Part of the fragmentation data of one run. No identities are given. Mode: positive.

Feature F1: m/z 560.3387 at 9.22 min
#	M/Z	Rel. Int.
1	206.8344	2507
2	261.9136	2810
3	310.9683	2549
4	366.0246	4209
5	397.2720	3276
6	405.8972	2668
7	442.9514	3479
8	447.0155	3479
9	460.0204	5024
10	461.3447	2414
11	471.0218	3049
12	476.8714	2778
13	480.0433	4057
14	514.1121	4858
15	529.9164	4384
16	530.1964	9999
17	531.1158	2771
18	541.0331	4157
19	541.7990	3071
20	542.0137	5419
21	543.1641	5761
22	544.1367	3227

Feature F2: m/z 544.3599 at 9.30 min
#	M/Z	Rel. Int.
1	170.9537	588
2	173.0511	730
3	212.9906	475
4	227.0924	503
5	232.9804	529
6	254.0273	1578
7	255.0028	9999
8	256.0796	1416
9	269.8217	745
10	291.9281	522
11	335.1149	576
12	376.0474	604
13	391.8968	807
14	482.2433	460
15	484.1828	738
16	498.0755	1240
17	501.1247	481
18	502.0843	715
19	509.0424	933
20	514.2125	638
21	526.0927	4340
22	527.0084	1284

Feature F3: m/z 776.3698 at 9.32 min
#	M/Z	Rel. Int.
1	250.9419	2096
2	302.0844	2145
3	336.9732	2810
4	377.0605	2120
5	508.1468	2064
6	509.1154	2981
7	532.1851	3408
8	582.0233	3969
9	604.5222	2861
10	632.2820	2372
11	693.4623	2634
12	695.1194	2588
13	733.4041	2431
14	741.4370	3066
15	756.3531	5419
16	757.0137	3730
17	757.5029	2888
18	758.2227	9999
19	759.0548	2837
20	759.2766	5039
21	759.4527	6869
22	760.3204	4738

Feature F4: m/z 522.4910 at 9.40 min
#	M/Z	Rel. Int.
1	183.9412	9999
2	185.0496	439
3	341.9478	557
4	504.1968	7050
5	505.2220	1697
6	506.1400	794

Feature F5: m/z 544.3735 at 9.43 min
#	M/Z	Rel. Int.
1	157.1057	1701
2	228.9151	1925
3	232.7737	1639
4	254.9371	1721
5	294.9868	2314
6	311.9777	1842
7	374.9944	2180
8	392.9830	1684
9	401.9847	1847
10	411.9230	1647
11	416.9781	4472
12	440.1348	2176
13	484.0269	5693
14	485.0238	9999
15	486.0767	2663
16	499.0567	1979
17	500.0671	1795
18	510.0997	2422
19	514.1163	1897
20	526.0336	7226
21	527.1477	1738
22	528.2056	9521

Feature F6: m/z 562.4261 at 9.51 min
#	M/Z	Rel. Int.
1	293.0330	371
2	346.9907	371
3	375.0219	541
4	403.0697	522
5	439.0508	536
6	481.1065	956
7	482.0431	463
8	483.0442	516
9	491.0527	649
10	497.0765	864
11	498.1809	554
12	499.1508	510
13	509.1117	5922
14	510.1313	1887
15	514.1656	670
16	515.1089	471
17	526.1359	5102
18	527.1169	3342
19	528.1039	871
20	544.1069	7192
21	545.0729	9999
22	546.0818	2885

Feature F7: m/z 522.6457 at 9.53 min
#	M/Z	Rel. Int.
1	183.9200	9999
2	299.2405	1178
3	310.0217	2093
4	317.9902	1084
5	326.9203	1346
6	328.2443	2414
7	334.9283	1682
8	335.9875	1914
9	342.8770	1384
10	395.8988	1540
11	418.8975	1169
12	424.9594	1315
13	440.1159	1460
14	441.1137	1839
15	487.0752	1450
16	488.1785	1725
17	503.1072	2152
18	504.0494	6606
19	505.1153	1495
20	506.1017	3796
21	506.3066	1202
22	507.5533	1089

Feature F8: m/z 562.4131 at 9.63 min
#	M/Z	Rel. Int.
1	310.9682	995
2	328.1710	1681
3	341.0835	1278
4	367.0437	1755
5	376.1259	965
6	382.9594	1095
7	386.9301	1036
8	402.9198	1301
9	438.0433	1233
10	496.9735	1943
11	509.0262	3203
12	509.1902	1243
13	510.0170	3637
14	514.1218	1282
15	515.0316	1074
16	516.0249	1061
17	526.1006	6889
18	527.0320	2438
19	543.3457	1532
20	544.0741	8695
21	545.1234	9999
22	546.1536	3374

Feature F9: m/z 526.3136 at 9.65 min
#	M/Z	Rel. Int.
1	180.9781	2490
2	213.9579	1974
3	227.0044	1755
4	228.9048	3027
5	243.1466	1880
6	297.8674	2990
7	302.9872	2246
8	320.9844	3796
9	344.9708	9999
10	398.0222	1778
11	417.9134	2178
12	421.9781	2627
13	444.9253	3579
14	464.1808	1750
15	465.9594	1931
16	470.0191	2236
17	492.9400	2529
18	493.2081	2229
19	494.9625	2341
20	502.1467	2776
21	508.1219	2071
22	510.0462	3178

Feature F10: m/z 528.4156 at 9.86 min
#	M/Z	Rel. Int.
1	176.0337	329
2	254.0035	712
3	255.0528	5746
4	256.0243	980
5	281.9849	633
6	295.0250	375
7	313.0428	327
8	335.0753	3466
9	336.0753	816
10	392.0170	337
11	404.0381	1278
12	422.0849	675
13	467.1519	573
14	482.1089	999
15	483.0699	602
16	485.1441	551
17	492.1147	682
18	493.0995	543
19	498.1316	1949
20	499.1391	911
21	510.1276	9999
22	511.1005	3693

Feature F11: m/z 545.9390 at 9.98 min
#	M/Z	Rel. Int.
1	279.0468	325
2	321.0271	387
3	442.0645	843
4	443.0018	316
5	508.1235	600
6	509.1215	705
7	514.1451	744
8	526.1308	9999
9	527.1111	3186
10	528.1171	602
11	529.1035	3928
12	530.1319	1061

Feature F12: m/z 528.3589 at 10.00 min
#	M/Z	Rel. Int.
1	228.9204	1193
2	253.9610	801
3	255.0222	5107
4	335.0917	6518
5	336.0586	883
6	377.0186	1136
7	403.0388	1265
8	422.0059	1145
9	470.1432	870
10	482.0540	806
11	483.2161	2800
12	484.1105	882
13	485.0916	1227
14	498.1301	2098
15	499.1799	1091
16	500.0531	1019
17	508.0667	828
18	508.8055	892
19	509.0934	1443
20	510.1401	9999
21	510.9079	798
22	511.1458	4377

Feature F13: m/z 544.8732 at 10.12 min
#	M/Z	Rel. Int.
1	253.0179	801
2	290.9362	503
3	321.9179	809
4	334.9928	4416
5	389.9558	518
6	402.9278	530
7	437.1467	493
8	445.0117	561
9	458.0705	882
10	483.0629	649
11	491.9286	624
12	499.1865	890
13	509.1185	847
14	510.2558	554
15	511.0680	892
16	514.1674	1692
17	524.9865	635
18	526.1178	8715
19	527.0967	1479
20	528.1437	1787
21	528.7456	839
22	529.1065	9999

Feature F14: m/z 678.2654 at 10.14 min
#	M/Z	Rel. Int.
1	312.8044	3877
2	399.9299	2568
3	419.8168	3833
4	433.9594	3479
5	464.7894	2820
6	465.7719	3620
7	473.1165	3232
8	478.1588	5312
9	482.9360	8027
10	484.0216	7270
11	505.9606	9999
12	506.9574	6376
13	527.1371	4233
14	573.9429	7016
15	581.9906	3776
16	631.1201	2971
17	632.1334	3469
18	643.3746	2600
19	649.0926	4375
20	659.1935	4414
21	659.4395	3625
22	661.1513	6889

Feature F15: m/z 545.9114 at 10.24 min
#	M/Z	Rel. Int.
1	254.9842	1128
2	295.0222	581
3	335.0510	9999
4	336.0200	1576
5	375.0214	572
6	467.0434	686
7	482.0591	937
8	483.1551	1460
9	484.0136	1067
10	485.1396	1449
11	486.1043	835
12	493.1096	818
13	500.1606	1783
14	501.0486	1093
15	503.1368	2174
16	510.0727	3606
17	511.0530	2494
18	526.0796	770
19	527.1944	709
20	528.1235	7621
21	529.0973	9457
22	530.1553	2490

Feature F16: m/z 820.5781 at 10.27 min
#	M/Z	Rel. Int.
1	401.8582	403
2	557.0322	1312
3	609.2100	577
4	622.1635	498
5	626.9138	446
6	627.9308	533
7	628.1004	598
8	628.9498	834
9	661.3781	426
10	773.0199	415
11	775.1331	445
12	783.3528	420
13	784.2435	7065
14	785.2589	3369
15	786.1747	704
16	786.4099	436
17	801.4089	2044
18	802.2496	9999
19	802.6140	854
20	802.8469	873
21	803.2980	5864
22	804.2808	2385

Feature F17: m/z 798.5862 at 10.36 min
#	M/Z	Rel. Int.
1	379.8639	430
2	413.8295	1442
3	414.8836	446
4	415.8496	417
5	425.8122	1011
6	426.8014	1041
7	427.8349	425
8	492.8138	703
9	562.9660	398
10	564.0201	2180
11	565.0469	481
12	578.0435	1394
13	605.1251	1099
14	606.0555	9999
15	607.0254	6957
16	608.0651	2079
17	617.9539	727
18	619.0759	1350
19	620.0873	670
20	756.1151	861
21	757.0638	418
22	779.2494	493

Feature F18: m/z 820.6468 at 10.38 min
#	M/Z	Rel. Int.
1	532.3042	434
2	625.0820	693
3	626.4924	423
4	626.8529	476
5	628.0652	2627
6	629.0408	801
7	629.9660	571
8	652.1577	431
9	689.1156	478
10	698.2454	391
11	739.1682	480
12	778.2265	534
13	783.8701	671
14	784.2534	7685
15	785.2742	4611
16	786.2244	1864
17	801.3929	1695
18	802.2711	9999
19	802.7540	807
20	803.2539	5371
21	804.0907	905
22	804.3235	2088

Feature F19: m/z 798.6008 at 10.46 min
#	M/Z	Rel. Int.
1	414.7498	2549
2	449.0554	1985
3	552.2427	1937
4	565.0963	2751
5	604.1060	1997
6	605.0598	5000
7	606.0154	9999
8	607.0352	4431
9	617.0570	2624
10	683.2126	2020
11	698.5267	2406
12	699.0940	1966
13	699.9948	2196
14	727.0236	2213
15	751.3978	2455
16	753.3135	1992
17	756.0912	1888
18	777.7097	1898
19	779.1505	3178
20	780.3447	2929
21	781.4068	4065
22	796.4780	5786

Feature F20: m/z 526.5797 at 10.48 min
#	M/Z	Rel. Int.
1	208.9310	1234
2	236.9281	1261
3	268.9962	1263
4	272.9282	1471
5	321.1469	1584
6	335.0432	3086
7	335.2601	1866
8	335.9547	1276
9	361.9592	1251
10	376.0856	1575
11	420.0146	1815
12	444.8504	3532
13	458.0222	1659
14	480.0089	1988
15	481.0790	2944
16	482.1185	1516
17	491.0081	1293
18	498.0946	3120
19	498.9903	1240
20	508.1553	9999
21	509.1059	7524
22	510.0963	3742

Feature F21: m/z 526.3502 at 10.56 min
#	M/Z	Rel. Int.
1	205.9283	1629
2	225.0218	1296
3	225.8660	1327
4	250.8973	1662
5	255.0706	1610
6	309.0215	1357
7	327.1469	1271
8	331.1786	1296
9	331.9285	2732
10	338.0215	1550
11	373.8038	1572
12	404.3344	1704
13	467.9595	1346
14	481.9921	1348
15	483.9918	1379
16	498.0754	3161
17	506.3989	1459
18	507.0881	2381
19	507.9064	2120
20	508.0871	2365
21	509.1304	9999
22	510.1558	5200

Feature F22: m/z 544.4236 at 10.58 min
#	M/Z	Rel. Int.
1	331.9538	632
2	346.0165	343
3	441.9891	2629
4	443.0132	1294
5	508.1245	316
6	525.1184	454
7	526.1237	9999
8	527.1228	3308

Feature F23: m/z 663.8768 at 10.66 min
#	M/Z	Rel. Int.
1	319.3380	1505
2	449.0489	1512
3	463.9456	1227
4	467.8966	1252
5	468.9017	3061
6	481.1321	9999
7	481.8634	1883
8	482.1065	6746
9	523.4734	2140
10	524.3607	1376
11	551.2037	3199
12	580.1158	1851
13	581.0929	2700
14	583.1015	4022
15	605.3657	1429
16	608.1766	1382
17	628.1541	1597
18	632.4924	1042
19	644.3484	1921
20	645.3857	3557
21	645.8990	1200
22	646.2402	1812

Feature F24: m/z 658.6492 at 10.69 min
#	M/Z	Rel. Int.
1	220.9733	344
2	327.0851	333
3	352.8035	323
4	375.0317	423
5	415.0383	359
6	459.0549	9999
7	460.0755	1188
8	641.2631	1086

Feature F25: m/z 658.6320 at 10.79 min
#	M/Z	Rel. Int.
1	306.9199	658
2	319.0520	4394
3	368.8354	846
4	375.0107	1676
5	414.9848	1504
6	432.1786	804
7	459.1259	9999
8	460.1133	1288
9	479.0491	798
10	507.0531	900
11	560.4282	742
12	576.1446	814
13	601.2732	1256
14	617.6470	649
15	631.2653	664
16	639.2679	1001
17	640.2131	1072
18	640.5245	872
19	641.3361	2301
20	642.2617	1218
21	643.7722	777
22	645.8030	985

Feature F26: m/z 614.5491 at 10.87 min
#	M/Z	Rel. Int.
1	320.9594	1239
2	361.9912	1427
3	370.9302	1509
4	388.2118	1680
5	400.8990	1280
6	414.9802	9999
7	465.3258	1171
8	487.0412	1440
9	499.0882	1639
10	508.4155	1136
11	514.1469	2180
12	525.2363	1918
13	530.7418	1310
14	550.8342	1250
15	568.0400	1636
16	595.2186	2427
17	596.4405	1857
18	596.9137	1213
19	597.3163	4108
20	598.1039	2776
21	598.3087	1146
22	605.7295	1172

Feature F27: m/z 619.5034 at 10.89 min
#	M/Z	Rel. Int.
1	194.9958	9999
2	267.8342	1661
3	296.8033	1673
4	297.9593	1732
5	305.9598	2267
6	341.8434	2132
7	437.0077	2270
8	438.5011	1734
9	438.7772	1828
10	439.8613	2629
11	455.0223	2505
12	512.3353	2419
13	518.8033	1937
14	530.0549	2180
15	533.2982	2057
16	537.0648	4626
17	545.4449	1672
18	573.1168	1996
19	586.8976	1910
20	595.8976	1618
21	601.2335	7655
22	602.1450	5952

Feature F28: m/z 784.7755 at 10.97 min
#	M/Z	Rel. Int.
1	425.0164	3432
2	468.0452	5590
3	489.0811	4372
4	508.8966	3286
5	524.1780	3986
6	557.0223	3752
7	585.0474	3640
8	591.0842	4001
9	612.0812	4697
10	620.1775	3703
11	695.2639	6161
12	701.1043	4099
13	703.2416	5122
14	747.3854	6157
15	751.2727	3569
16	761.5902	3415
17	765.3371	9999
18	766.1025	6078
19	766.4545	7524
20	767.4025	7465
21	767.9338	3391
22	768.2676	3798

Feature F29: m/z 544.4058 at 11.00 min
#	M/Z	Rel. Int.
1	229.0404	3254
2	254.9713	1622
3	295.0687	1279
4	323.0625	1210
5	335.0694	1915
6	363.0147	2510
7	374.1131	1185
8	375.0184	9403
9	376.0213	2866
10	392.9540	1132
11	442.0598	1733
12	465.1324	1560
13	482.0989	1136
14	483.1200	2434
15	498.0898	1429
16	506.9850	1345
17	508.0354	1532
18	509.0393	1786
19	525.1467	2378
20	526.1047	9999
21	527.1169	6752
22	528.1040	1843

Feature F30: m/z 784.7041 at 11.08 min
#	M/Z	Rel. Int.
1	512.0533	5175
2	520.0853	3789
3	526.0496	5961
4	542.0698	3772
5	545.0121	5512
6	591.0843	3772
7	600.0847	3901
8	663.2574	5327
9	699.0532	6367
10	700.9844	6201
11	701.2370	6894
12	702.2418	4426
13	703.1609	5834
14	719.7094	3669
15	725.1297	3906
16	739.2567	6064
17	740.2841	3784
18	748.4573	4758
19	766.2366	7953
20	766.8243	4641
21	767.3149	8691
22	768.3826	9999

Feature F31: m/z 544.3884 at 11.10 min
#	M/Z	Rel. Int.
1	212.9079	1338
2	255.0715	1070
3	260.9593	1186
4	273.8031	1136
5	281.0800	1254
6	283.9603	848
7	302.9924	1195
8	328.9599	751
9	374.9760	852
10	395.0060	2126
11	442.0080	3950
12	443.0277	1523
13	456.0677	1068
14	483.0098	2268
15	499.0050	2080
16	508.0118	740
17	515.4689	865
18	524.9452	796
19	525.2596	1247
20	526.1440	9999
21	527.0848	4201
22	529.2172	836

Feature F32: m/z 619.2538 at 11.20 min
#	M/Z	Rel. Int.
1	183.1002	338
2	408.4287	322
3	455.1160	456
4	460.0534	323
5	490.9428	660
6	494.9282	302
7	499.1504	9999
8	500.2150	2129
9	536.9292	413
10	537.9626	324
11	539.3046	1195
12	598.6513	316
13	600.2281	364
14	601.3064	557
15	603.3171	576

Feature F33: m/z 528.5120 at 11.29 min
#	M/Z	Rel. Int.
1	254.9952	1471
2	257.0379	1540
3	295.1096	990
4	323.1080	568
5	377.0668	5634
6	378.0505	1493
7	404.0433	1141
8	405.0712	1070
9	420.0440	793
10	422.0300	1712
11	423.0526	655
12	441.9754	904
13	458.0850	9999
14	459.0544	3347
15	460.0027	1998
16	483.0077	618
17	492.0573	817
18	493.0534	636
19	509.1833	643
20	510.1113	7426
21	511.0970	7773
22	512.1158	2313

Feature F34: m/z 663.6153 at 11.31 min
#	M/Z	Rel. Int.
1	282.9822	1849
2	321.9594	566
3	480.9484	760
4	485.0844	788
5	523.3870	1749
6	543.2560	9999
7	544.2003	4301
8	551.1086	1584
9	565.1229	767
10	580.1007	956
11	581.1606	1041
12	581.9904	962
13	582.2216	608
14	599.2735	1092
15	607.3834	2290
16	618.1164	698
17	619.0198	747
18	627.1856	741
19	628.0851	638
20	644.2199	586
21	644.5416	895
22	647.3035	987

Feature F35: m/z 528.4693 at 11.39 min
#	M/Z	Rel. Int.
1	171.0900	560
2	281.0849	1185
3	282.8981	614
4	323.2457	820
5	346.8672	674
6	377.0482	884
7	386.9653	602
8	406.9706	653
9	444.9771	906
10	455.0621	747
11	458.1114	1035
12	459.0230	986
13	460.0302	1361
14	472.1315	1174
15	481.7717	701
16	497.1802	624
17	509.8129	955
18	510.0193	1222
19	510.2187	528
20	511.0888	9999
21	512.0571	3994
22	513.1156	739

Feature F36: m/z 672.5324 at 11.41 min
#	M/Z	Rel. Int.
1	260.9818	3000
2	320.8694	1623
3	350.1265	2112
4	368.0125	6757
5	370.9170	1800
6	376.9287	1611
7	391.8659	1745
8	411.0226	1940
9	422.7407	1604
10	441.3702	1509
11	458.9877	9999
12	479.0092	1535
13	507.8352	2001
14	574.3731	1719
15	583.2112	1846
16	590.9044	1590
17	609.1235	1907
18	652.5959	4624
19	653.0666	3464
20	654.2780	2159
21	655.3185	2130
22	656.2527	5351

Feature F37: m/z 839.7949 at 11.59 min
#	M/Z	Rel. Int.
1	383.8969	395
2	412.8464	620
3	430.7809	828
4	431.0627	9999
5	432.0435	2418
6	497.3537	729
7	497.9578	711
8	525.9449	514
9	555.1823	365
10	613.2539	448
11	651.3035	372
12	657.2571	323
13	659.3214	346
14	719.3617	383
15	728.2343	384
16	751.2733	447
17	778.3770	323
18	793.7686	339
19	820.2701	1715
20	821.4162	1272
21	822.3252	1064
22	823.3652	377

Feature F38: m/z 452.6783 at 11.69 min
#	M/Z	Rel. Int.
1	172.1676	597
2	184.1891	464
3	310.3550	1061
4	312.2308	9999
5	313.2208	2470

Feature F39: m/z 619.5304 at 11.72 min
#	M/Z	Rel. Int.
1	267.1166	3073
2	288.8041	2086
3	298.9282	1311
4	343.8143	4431
5	390.1469	2160
6	394.0845	1806
7	405.0587	2524
8	424.1487	1865
9	431.0449	1667
10	437.0833	1388
11	474.1779	1341
12	475.3030	1855
13	485.0630	2037
14	499.1810	4797
15	512.1184	1922
16	520.4323	1401
17	535.1575	1974
18	536.2009	3276
19	538.3062	4179
20	583.2720	1293
21	600.1763	1380
22	601.1552	9999

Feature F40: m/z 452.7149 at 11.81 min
#	M/Z	Rel. Int.
1	172.0897	803
2	184.1487	447
3	310.1910	1328
4	312.2150	9999
5	313.2346	2325

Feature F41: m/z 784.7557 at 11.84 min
#	M/Z	Rel. Int.
1	354.7690	1328
2	398.8038	1225
3	520.1869	1079
4	586.1554	1078
5	598.2520	1277
6	678.1990	1138
7	683.2232	1225
8	701.9196	1546
9	703.6686	2661
10	704.2591	9999
11	705.1866	4892
12	708.3384	1174
13	717.7732	1227
14	721.3480	1806
15	733.2138	2284
16	737.3468	1278
17	754.5247	1128
18	756.3039	1108
19	765.3154	1106
20	766.3051	1723
21	766.9417	1084
22	767.7171	1424

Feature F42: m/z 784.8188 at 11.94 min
#	M/Z	Rel. Int.
1	320.8364	1466
2	361.0531	1647
3	372.1468	1903
4	458.0226	1577
5	464.1157	1348
6	481.9595	1492
7	500.9595	1423
8	504.1132	1885
9	515.2847	2018
10	551.0220	1517
11	588.1467	1501
12	603.3055	2374
13	699.4834	1589
14	701.0742	2678
15	702.1415	2098
16	704.1478	9999
17	705.2130	7319
18	706.2357	2466
19	740.4603	2038
20	765.2137	1960
21	765.5598	1459
22	768.2532	3261

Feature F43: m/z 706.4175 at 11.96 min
#	M/Z	Rel. Int.
1	232.9280	965
2	391.0866	845
3	394.0222	839
4	450.1156	936
5	473.0219	770
6	474.0844	1051
7	499.0499	1029
8	552.1469	1310
9	566.5239	1398
10	587.3385	848
11	591.1514	1182
12	607.2430	1826
13	612.5221	853
14	622.9840	1365
15	625.1519	1119
16	661.1718	770
17	663.2092	776
18	677.4598	812
19	687.3207	3134
20	688.2674	9999
21	689.2339	7377
22	691.2204	885

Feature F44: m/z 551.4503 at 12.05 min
#	M/Z	Rel. Int.
1	197.0582	1632
2	220.9594	1442
3	280.2744	997
4	282.0219	851
5	298.1034	1312
6	312.2092	756
7	371.0210	9999
8	371.9410	2932
9	375.0829	1776
10	377.0577	921
11	387.0499	1080
12	394.0728	2352
13	394.9011	1461
14	465.1176	881
15	467.1781	1052
16	469.8394	993
17	478.8036	1515
18	485.0841	855
19	519.9735	1296
20	532.2565	2171
21	532.5579	883
22	533.2096	1209

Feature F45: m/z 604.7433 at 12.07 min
#	M/Z	Rel. Int.
1	505.9934	1229
2	522.0330	5590
3	523.0315	3247
4	524.0065	3366
5	541.4071	1262
6	542.9288	1582
7	543.1789	1093
8	543.6230	2228
9	544.1241	1936
10	544.4843	1902
11	544.9475	1316
12	545.6865	1649
13	545.9589	1362
14	546.3317	1808
15	547.8310	1429
16	550.4193	1693
17	552.9365	1104
18	581.5944	1872
19	581.8145	1589
20	602.2463	1637
21	602.7334	9999
22	603.2084	8095

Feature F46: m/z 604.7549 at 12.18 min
#	M/Z	Rel. Int.
1	423.9345	1219
2	504.1268	1242
3	506.0220	2278
4	522.0326	6196
5	523.0153	1493
6	524.0396	1732
7	541.3682	1319
8	542.2286	1482
9	543.0117	2690
10	543.4353	1644
11	543.8829	1376
12	544.9080	2001
13	545.5221	2214
14	545.8572	2251
15	546.1622	1658
16	548.2422	1808
17	548.5348	1180
18	549.0154	1494
19	551.0527	1567
20	581.9639	2185
21	602.6093	8881
22	602.9438	9999

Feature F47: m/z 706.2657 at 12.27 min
#	M/Z	Rel. Int.
1	499.1489	336
2	566.5496	346
3	587.2983	307
4	661.2217	324
5	687.2673	487
6	688.2657	9999
7	689.2903	4355

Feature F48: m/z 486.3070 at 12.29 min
#	M/Z	Rel. Int.
1	228.8752	1188
2	259.0532	573
3	315.0270	9999
4	316.0404	2483
5	319.0530	415
6	346.1838	335
7	347.0850	471
8	440.5131	610
9	440.8310	549
10	445.9593	361

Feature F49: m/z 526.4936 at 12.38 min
#	M/Z	Rel. Int.
1	256.1457	541
2	257.1009	650
3	270.1121	7441
4	271.2100	1822
5	272.8658	651
6	283.1108	9286
7	284.1307	1466
8	297.0442	626
9	298.0182	655
10	301.1238	422
11	310.0453	495
12	327.0796	677
13	328.0871	9999
14	329.0584	2129
15	338.0941	622
16	356.0838	1439
17	357.1156	466
18	427.2098	525
19	479.0237	423
20	480.1315	568
21	498.1999	1285
22	509.8386	585

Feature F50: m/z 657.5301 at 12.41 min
#	M/Z	Rel. Int.
1	319.0667	9999
2	320.0790	2795
3	346.0754	3188
4	375.0187	4914
5	375.9494	1598
6	383.0190	1494
7	397.1075	1700
8	402.0998	1911
9	420.0340	1822
10	471.1086	1683
11	478.0779	1539
12	483.0220	1518
13	541.1709	2036
14	574.0796	3640
15	574.9787	1752
16	575.9828	3342
17	599.4626	1583
18	603.4175	1319
19	613.4774	2049
20	631.4594	1318
21	638.3653	3142
22	641.3242	1529

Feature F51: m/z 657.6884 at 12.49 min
#	M/Z	Rel. Int.
1	234.8657	513
2	319.0516	9999
3	320.0586	403
4	375.0476	4494
5	376.1081	1361
6	377.0938	483
7	471.3033	438
8	477.0830	787
9	491.0223	522
10	504.9869	525
11	527.1301	498
12	529.9658	454
13	531.2006	529
14	553.1158	421
15	574.0826	1240
16	575.0281	1783
17	581.1155	821
18	597.2715	436
19	616.1467	503
20	639.1431	683
21	639.3463	479
22	640.2842	1029

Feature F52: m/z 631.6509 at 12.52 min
#	M/Z	Rel. Int.
1	314.2096	974
2	319.0252	9999
3	321.0240	1200
4	327.8678	957
5	345.2717	897
6	375.1111	9091
7	376.0847	1537
8	470.3048	1082
9	480.0853	934
10	491.3033	1443
11	516.1801	1371
12	538.0931	1763
13	548.1442	4399
14	549.0950	1203
15	550.1353	1345
16	552.1469	942
17	556.1547	2167
18	588.3031	898
19	589.2084	1133
20	601.9510	875
21	603.1158	980
22	614.4241	1977

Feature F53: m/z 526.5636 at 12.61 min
#	M/Z	Rel. Int.
1	300.1164	648
2	310.0938	699
3	323.0395	392
4	328.1219	9999
5	329.1502	1493
6	356.0369	1056
7	498.1734	2092

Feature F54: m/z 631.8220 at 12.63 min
#	M/Z	Rel. Int.
1	316.9930	1108
2	319.0650	9999
3	320.0229	1654
4	333.1410	986
5	375.0825	6425
6	376.1280	1095
7	413.0034	1191
8	423.1170	1074
9	449.0049	1044
10	499.8659	958
11	517.2374	1379
12	549.1216	1592
13	551.2290	908
14	557.1521	986
15	573.0535	972
16	584.1908	2350
17	595.1229	1700
18	611.8971	988
19	612.3371	1999
20	613.1650	2265
21	613.4445	1642
22	614.4893	1356

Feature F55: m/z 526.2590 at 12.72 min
#	M/Z	Rel. Int.
1	140.1670	509
2	145.0843	553
3	256.7720	1159
4	256.9250	865
5	283.0274	1091
6	301.0579	751
7	310.0927	975
8	328.0973	9999
9	329.1265	2433
10	338.9957	3459
11	339.8071	622
12	344.9594	602
13	366.8095	665
14	387.2408	588
15	392.0761	582
16	444.8969	774
17	464.2093	500
18	497.9939	690
19	498.2975	970
20	502.8969	681
21	507.3331	1221
22	509.3057	1261

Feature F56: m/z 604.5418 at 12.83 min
#	M/Z	Rel. Int.
1	248.9594	2231
2	322.8654	1970
3	473.2287	2829
4	522.0032	9262
5	522.6011	2258
6	523.0431	2580
7	529.9984	3303
8	541.1206	2084
9	545.3287	2287
10	546.0558	2263
11	546.6462	2003
12	547.8027	2035
13	549.2598	1852
14	550.2161	2707
15	552.0734	2398
16	582.0654	3091
17	583.0429	1720
18	587.1979	2539
19	602.3345	3401
20	602.7228	9999
21	602.9584	5869
22	604.5430	6440

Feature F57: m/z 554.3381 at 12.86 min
#	M/Z	Rel. Int.
1	244.1253	505
2	265.0843	434
3	270.2129	4428
4	271.3019	793
5	272.9701	4653
6	274.0078	424
7	283.1042	5781
8	284.0639	1074
9	298.1788	4592
10	299.2188	651
11	311.1333	9999
12	312.1232	1279
13	326.9603	535
14	367.1468	394
15	381.1468	508
16	436.1476	429
17	438.1117	671
18	483.0842	478
19	507.1741	612
20	508.1585	575
21	537.0750	828
22	538.1470	721

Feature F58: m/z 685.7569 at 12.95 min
#	M/Z	Rel. Int.
1	272.9158	4577
2	284.1469	1916
3	349.0117	4726
4	404.9052	2622
5	405.0892	2903
6	435.1782	2092
7	533.5481	1784
8	546.2308	2529
9	557.2323	7836
10	585.2637	3315
11	597.3168	6044
12	598.3099	3518
13	599.2609	3859
14	638.5599	4628
15	639.6098	3842
16	640.1608	1826
17	643.2569	2932
18	666.4650	2793
19	666.8390	2470
20	667.3909	9774
21	668.5132	9999
22	669.4752	8124

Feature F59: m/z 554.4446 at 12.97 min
#	M/Z	Rel. Int.
1	227.0555	2844
2	255.9174	2678
3	270.1296	5366
4	282.9170	2531
5	284.0844	2964
6	285.3032	2524
7	298.0158	5068
8	298.2012	2519
9	299.1811	3413
10	301.1037	3698
11	311.0277	9999
12	311.2058	6376
13	311.9284	2749
14	312.2839	6015
15	391.0534	2558
16	400.1781	2541
17	414.6798	4253
18	472.0855	3418
19	507.1718	5693
20	509.2061	2656
21	536.8557	3169
22	537.2522	5742

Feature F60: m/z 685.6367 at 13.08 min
#	M/Z	Rel. Int.
1	317.0027	4519
2	317.9595	4001
3	328.9286	5639
4	351.0063	4526
5	463.0361	7924
6	516.1423	3935
7	523.1844	4943
8	529.1793	4001
9	560.2069	4033
10	597.2101	7065
11	597.4025	3974
12	598.2032	7197
13	599.4041	5942
14	617.2211	5815
15	639.3865	4375
16	640.3229	4685
17	643.0551	4841
18	666.6754	9154
19	667.2500	4033
20	667.4750	9999
21	668.3912	7709
22	669.4805	7963

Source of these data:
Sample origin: Fungi
MS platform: amaZon X
Preparation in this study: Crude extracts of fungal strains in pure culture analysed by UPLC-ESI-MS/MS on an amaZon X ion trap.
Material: crude extract of pure fungal culture
Setting: root endosphere isolate
Method: UPLC-ESI-MS/MS, amaZon X
Project: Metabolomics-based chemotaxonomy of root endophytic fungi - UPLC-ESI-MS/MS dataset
